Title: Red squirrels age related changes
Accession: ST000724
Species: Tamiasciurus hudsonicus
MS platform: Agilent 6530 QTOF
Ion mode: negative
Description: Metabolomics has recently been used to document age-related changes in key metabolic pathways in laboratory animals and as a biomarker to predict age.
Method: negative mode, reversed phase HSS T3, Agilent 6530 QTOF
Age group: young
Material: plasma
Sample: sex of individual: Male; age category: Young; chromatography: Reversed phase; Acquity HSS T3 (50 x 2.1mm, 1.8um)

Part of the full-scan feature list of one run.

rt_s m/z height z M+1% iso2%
475 279.049 1.7e3 - - -
475 172.097 1.5e3 - - -
475 211.058 3.9e3 - - -
476 336.109 2.8e3 - - -
476 224.056 1.8e3 - - -
480 363.071 1.6e3 - - -
483 306.138 1.5e3 - - -
483 575.197 1.7e3 1 36 -
484 377.136 3.7e3 1 22 -
484 205.839 2.5e3 - - -
485 193.050 2.0e3 - - -
485 337.151 1.6e3 - - -
487 343.140 4.6e3 1 17 -
487 313.082 1.5e3 - - -
487 255.822 2.7e3 - - -
493 361.150 2.8e3 - - -
494 207.054 1.5e3 - - -
496 467.176 1.8e3 - - -
501 180.973 1.8e3 - - -
501 102.956 1.6e3 - - -
504 194.983 2.0e3 - - -
504 389.181 1.5e3 - - -
504 297.038 3.2e3 - - -
505 202.108 5.3e3 - - -
505 643.186 2.1e3 - - -
507 535.183 2.5e3 1 37 -
507 329.089 1.7e3 - - -
507 307.140 2.3e3 - - -
507 263.053 2.0e3 - - -
507 231.040 2.0e3 - - -
507 262.977 1.5e3 - - -
508 369.152 2.5e3 1 19 -
508 297.946 1.8e3 - - -
508 164.836 1.8e3 - - -
508 253.024 1.5e3 - - -
508 391.137 1.5e3 1 30 -
508 162.839 4.5e3 - - -
508 145.086 3.6e3 - - -
508 209.058 2.1e3 - - -
509 257.032 1.8e3 - - -
512 451.138 2.0e3 - - -
512 415.160 1.9e3 1 33 -
513 207.836 2.0e3 - - -
515 171.066 3.7e3 - - -
517 471.076 2.3e3 - - -
517 481.110 4.0e3 1 31 -
517 415.129 1.5e3 - - -
517 565.988 1.5e3 - - -
518 781.217 3.8e3 1 48 -
518 247.118 3.7e3 - - -
518 491.063 1.5e3 - - -
518 783.182 1.5e3 - - -
518 479.112 1.5e3 - - -
518 441.122 1.7e3 1 27 -
518 435.163 1.5e3 1 34 -
519 819.143 3.7e3 1 62 -
519 775.228 3.5e3 - - -
519 197.807 1.6e3 - - -
519 283.134 2.8e3 1 25 -
519 408.131 1.8e3 - - -
519 445.063 1.5e3 - - -
520 239.144 1.0e4 1 17 -
520 391.140 5.4e3 1 22 7
520 693.619 6.0e3 - - -
520 143.086 4.9e3 - - -
520 506.980 3.6e3 - - -
520 729.231 1.6e3 1 50 -
521 521.239 7.4e3 1 31 -
521 221.133 2.6e3 1 26 -
521 776.231 1.7e3 1 45 18
521 729.238 1.5e3 1 52 -
521 473.006 2.4e3 - - -
522 175.097 6.8e3 1 11 -
522 475.092 4.4e3 - - -
522 779.246 1.8e3 1 48 -
523 403.093 1.1e4 1 23 35
523 471.008 3.7e3 - - -
523 782.226 2.1e3 - - -
524 481.109 5.1e3 1 22 -
524 771.218 2.2e3 1 46 44
524 471.069 2.7e3 - - -
525 471.076 2.1e3 - - -
525 157.086 1.9e3 - - -
526 204.066 8.1e3 1 14 -
526 201.113 1.5e3 - - -
530 377.180 1.7e3 - - -
530 405.114 2.7e3 - - -
531 535.182 2.3e3 1 29 -
532 255.822 2.7e3 - - -
532 145.087 2.3e3 1 11 -
532 242.945 1.5e3 - - -
532 219.123 2.1e3 - - -
533 151.039 1.9e3 - - -
533 215.092 1.5e3 - - -
533 217.108 3.9e3 1 11 -
533 143.071 2.8e3 - - -
535 236.092 5.5e3 1 17 -
536 359.126 3.6e3 1 25 -
536 205.839 2.8e3 - - -
539 492.202 5.4e3 1 21 10
540 257.819 2.3e3 - - -
545 717.289 8.4e3 1 43 13
545 405.111 8.3e3 1 25 36
545 473.024 2.6e3 1 26 56
545 477.106 2.3e3 - - -
545 507.992 1.7e3 - - -
545 509.991 1.7e3 - - -
545 483.125 3.3e3 1 26 -
545 473.093 2.3e3 1 23 43
547 982.993 2.3e3 1 23 -
553 445.208 1.7e3 1 31 -
558 363.181 1.5e3 - - -
559 164.927 1.9e3 - - -
560 529.265 4.2e3 1 25 7
564 261.134 3.8e3 - - -
566 425.182 4.6e3 1 21 -
566 262.112 3.6e3 1 20 -
568 229.107 2.6e3 - - -
568 349.107 2.1e3 - - -
569 313.130 1.5e3 - - -
569 401.181 2.7e3 1 19 -
571 529.266 1.9e3 1 36 -
571 215.129 1.9e3 - - -
573 201.112 2.3e3 - - -
574 309.077 1.0e4 1 22 -
574 255.822 2.7e3 - - -
575 369.119 1.7e3 1 19 -
575 345.136 2.1e3 1 31 -
578 181.050 3.3e3 1 12 -
579 345.153 2.3e3 - - -
579 229.108 2.3e3 - - -
580 347.150 2.0e3 1 28 -
580 185.081 2.1e3 - - -
581 145.087 3.1e3 - - -
581 533.168 2.0e3 1 29 -
581 185.083 2.0e3 - - -
581 793.857 2.0e3 2 100 -
582 793.862 1.6e3 2 124 -
583 175.097 5.5e3 - - -
584 261.134 3.0e3 - - -
586 230.083 4.8e3 1 18 -
586 218.083 4.1e3 - - -
587 189.113 6.7e3 1 13 -
588 229.119 2.7e3 - - -
589 245.149 5.5e3 1 21 -
590 345.151 1.6e3 - - -
591 203.129 3.2e3 - - -
592 347.163 2.8e3 - - -
592 535.182 2.4e3 1 33 -
593 347.161 3.0e3 - - -
593 239.092 1.9e3 - - -
594 429.213 5.0e3 1 25 -
595 145.087 3.9e3 1 11 -
596 259.118 3.4e3 1 14 -
596 186.113 1.7e3 - - -
599 205.839 2.9e3 - - -
602 477.177 2.0e3 1 37 -
604 185.081 1.9e3 - - -
605 487.305 2.4e3 - - -
606 471.094 1.5e3 1 26 -
606 523.219 3.1e3 - - -
607 281.082 7.7e3 1 20 -
607 335.207 1.7e3 - - -
608 207.837 3.1e3 - - -
609 562.296 6.2e3 1 38 13
609 598.271 1.5e3 1 37 35
612 189.113 6.5e3 1 11 -
612 501.104 2.0e3 - - -
613 211.097 1.5e3 - - -
613 102.956 1.6e3 - - -
615 159.102 2.4e3 - - -
616 187.097 2.9e3 - - -
616 143.107 2.1e3 - - -
616 306.136 2.0e3 - - -
620 213.074 2.4e3 - - -
621 321.155 2.8e3 1 24 -
623 190.928 1.5e3 - - -
624 207.051 1.5e3 - - -
627 441.082 2.1e3 1 22 -
627 695.268 3.0e3 1 37 38
627 705.296 2.7e3 1 50 -
633 242.945 1.5e3 - - -
634 261.134 3.0e3 1 25 -
634 238.072 2.7e3 - - -
635 309.171 2.8e3 - - -
636 132.868 1.9e3 - - -
639 203.129 5.0e3 1 11 -
639 236.993 4.3e3 1 15 38
640 135.045 2.8e3 - - -
640 381.060 2.6e3 1 23 -
640 247.022 6.7e3 1 12 -
640 264.012 2.0e3 - - -
641 140.986 3.2e3 - - -
645 243.123 1.7e3 - - -
646 180.973 2.0e3 - - -
646 525.234 7.0e3 1 34 10
647 255.822 2.5e3 - - -
647 431.099 2.9e3 1 28 -
649 487.305 2.2e3 1 32 36
650 189.113 1.6e3 - - -
651 242.944 1.6e3 - - -
652 313.130 4.3e3 1 19 -
652 359.135 7.5e3 1 18 -
653 349.106 8.7e3 1 21 34
655 363.180 2.3e3 1 30 -
655 164.836 1.7e3 - - -
655 425.146 5.5e3 1 28 -
656 125.097 6.3e3 1 8 -
657 311.962 6.9e3 1 14 58
657 413.151 4.8e3 1 28 -
657 276.994 3.8e3 1 17 44
657 515.287 2.1e3 1 30 -
657 247.154 1.6e3 - - -
657 419.167 9.8e3 1 20 7
657 245.056 6.0e3 - - -
657 347.939 3.9e3 1 18 89
657 271.050 3.3e3 - - -
657 435.133 2.6e3 1 27 -
657 247.054 2.3e3 - - -
657 428.115 2.1e3 - - -
657 429.123 1.6e3 - - -
657 351.933 1.5e3 - - -
658 441.149 3.8e3 1 20 -
658 399.168 2.7e3 - - -
658 267.039 2.3e3 - - -
658 277.065 3.8e3 - - -
658 319.139 2.1e3 - - -
660 447.095 1.9e3 1 29 -
661 525.234 1.9e3 1 32 -
663 149.060 3.3e3 1 10 -
667 231.123 1.0e4 1 12 -
669 485.167 7.9e3 1 27 6
669 178.977 2.4e3 - - -
670 178.051 2.9e3 - - -
672 548.243 4.4e3 1 36 -
673 265.851 1.6e3 - - -
674 359.171 1.1e4 1 18 -
674 203.128 8.1e3 1 13 -
676 239.097 1.6e3 - - -
677 211.097 6.9e3 1 12 -
677 538.215 5.3e3 1 29 44
677 570.226 3.7e3 1 33 12
678 560.197 2.0e3 1 37 47
679 477.103 1.7e3 1 22 -
681 423.202 2.8e3 1 26 -
681 413.172 3.4e3 1 23 38
682 665.284 1.5e3 2 94 -
683 359.171 4.3e3 - - -
684 219.847 1.6e3 - - -
687 157.087 2.5e3 - - -
687 345.155 4.9e3 1 21 -
691 529.266 2.5e3 1 40 -
693 215.128 1.7e3 - - -
693 485.166 8.0e3 1 23 7
694 177.055 3.7e3 1 16 -
695 241.106 2.1e3 - - -
695 195.065 1.6e3 - - -
695 265.106 2.2e3 - - -
697 199.097 4.4e3 1 12 -
697 201.113 1.7e3 - - -
697 445.190 1.6e3 1 32 -
699 525.234 8.4e3 1 32 -
699 600.388 1.6e3 1 35 38
702 829.306 5.6e3 2 84 -
702 527.248 2.4e3 1 31 -
702 413.144 1.9e3 - - -
703 425.182 1.0e4 1 21 10
704 203.128 4.1e3 1 14 -
705 359.171 4.5e3 - - -
706 509.239 3.3e3 1 31 -
707 178.051 2.8e3 - - -
708 830.807 1.6e3 - - -
710 341.125 1.7e3 - - -
712 311.150 4.6e3 1 21 -
715 227.093 3.1e3 - - -
715 546.301 3.7e3 1 37 -
715 227.090 3.2e3 - - -
717 229.109 6.9e3 1 12 -
717 217.060 1.6e3 - - -
719 245.140 3.2e3 - - -
720 273.171 4.3e3 1 17 -
720 255.113 1.6e3 - - -
722 381.108 1.8e3 - - -
722 279.067 1.8e3 - - -
723 243.123 4.8e3 1 16 -
723 544.285 2.0e3 - - -
724 373.150 2.3e3 1 19 -
725 405.178 2.3e3 1 27 -
726 373.155 1.5e3 - - -
726 347.151 4.3e3 1 25 -
727 441.212 2.2e3 1 35 -
727 360.176 1.5e3 - - -
732 265.851 1.7e3 - - -
735 207.931 1.5e3 - - -
735 273.170 2.9e3 1 24 -
736 427.163 4.2e3 1 24 -
736 255.114 2.1e3 - - -
737 527.251 1.1e4 1 32 8
738 225.113 8.4e3 1 15 -
739 331.130 2.7e3 1 19 -
739 155.107 2.0e3 - - -
740 345.163 1.5e3 - - -
740 221.079 4.3e3 1 15 -
743 207.054 1.5e3 - - -
746 341.125 3.8e3 1 22 -
746 213.113 1.6e3 - - -
747 214.144 3.7e3 - - -
748 171.102 6.9e3 1 11 -
748 239.090 1.9e3 - - -
748 529.265 1.6e3 1 37 -
749 527.249 3.4e3 1 36 -
749 509.239 2.3e3 1 37 -
749 411.202 1.9e3 1 30 -
750 271.061 1.5e3 - - -
752 518.233 1.9e3 - - -
752 242.944 1.7e3 - - -
752 513.269 1.5e3 1 38 -
754 241.108 5.1e3 1 13 -
754 230.086 2.3e3 - - -
755 203.130 2.4e3 - - -
755 203.128 2.0e3 - - -
757 427.165 1.8e3 - - -
758 413.144 4.2e3 1 20 -
758 171.102 8.9e3 1 9 -
758 243.123 2.4e3 - - -
758 403.116 2.1e3 - - -
759 509.239 3.3e3 1 34 -
761 425.181 5.2e3 1 23 -
761 541.265 3.3e3 1 34 13
761 201.112 1.5e3 - - -
763 505.172 4.3e3 - - -
763 525.235 1.8e3 1 26 -
763 209.834 1.5e3 - - -
764 511.254 3.9e3 1 32 14
766 527.249 1.8e3 1 35 -
767 507.224 9.2e3 1 30 -
767 359.171 2.7e3 1 27 -
767 329.106 1.8e3 1 22 -
769 361.214 1.8e3 1 31 -
769 333.091 1.6e3 - - -
773 511.256 5.9e3 1 28 -
774 229.144 2.8e3 1 15 -
775 359.174 1.9e3 1 22 -
776 157.087 6.7e3 1 11 -
777 345.157 5.7e3 1 22 10
777 509.240 2.1e3 1 28 -
778 219.847 1.8e3 - - -
778 201.113 3.4e3 - - -
778 385.169 1.7e3 - - -
779 301.072 2.1e3 - - -
779 171.102 3.5e3 - - -
780 173.118 1.0e4 1 11 -
780 273.171 2.8e3 - - -
783 307.155 4.1e3 1 18 -
783 236.096 2.4e3 - - -
783 349.202 2.0e3 1 25 -
785 423.201 1.7e3 1 29 -
786 413.175 1.5e3 1 22 -
786 190.928 1.9e3 - - -
787 255.822 3.8e3 - - -
787 511.255 9.0e3 1 30 10
787 207.931 1.5e3 - - -
788 507.224 7.0e3 1 28 -
788 130.951 1.7e3 - - -
789 331.152 2.5e3 1 26 -
790 445.208 3.3e3 1 29 -
790 453.175 2.0e3 1 30 -
791 223.095 3.2e3 - - -
791 209.094 2.4e3 - - -
791 448.212 1.5e3 1 23 -
791 313.120 3.2e3 1 17 -
792 530.280 3.2e3 1 37 12
792 220.101 3.0e3 - - -
793 537.235 5.1e3 1 34 12
797 217.061 1.6e3 - - -
797 200.129 2.4e3 - - -
798 227.091 3.2e3 1 11 -
800 213.112 3.7e3 1 12 -
802 190.931 1.7e3 - - -
803 130.950 1.6e3 - - -
805 367.212 1.7e3 1 22 -
808 190.933 1.7e3 - - -
809 425.182 3.2e3 - - -
809 887.239 1.5e3 1 55 24
810 203.129 2.5e3 1 21 -
810 202.108 1.9e3 - - -
811 429.214 3.2e3 1 20 -
811 134.869 1.6e3 - - -
811 223.099 2.2e3 - - -
814 401.210 8.2e3 1 29 36
814 530.279 7.2e3 1 30 14
814 523.219 2.0e3 1 27 -
815 273.170 2.3e3 1 23 -
816 313.120 2.2e3 - - -
816 229.144 2.0e3 - - -
816 413.234 1.6e3 - - -
816 405.192 9.3e3 1 23 -
817 422.181 1.7e3 - - -
819 507.203 1.9e3 - - -
820 173.118 1.8e3 - - -
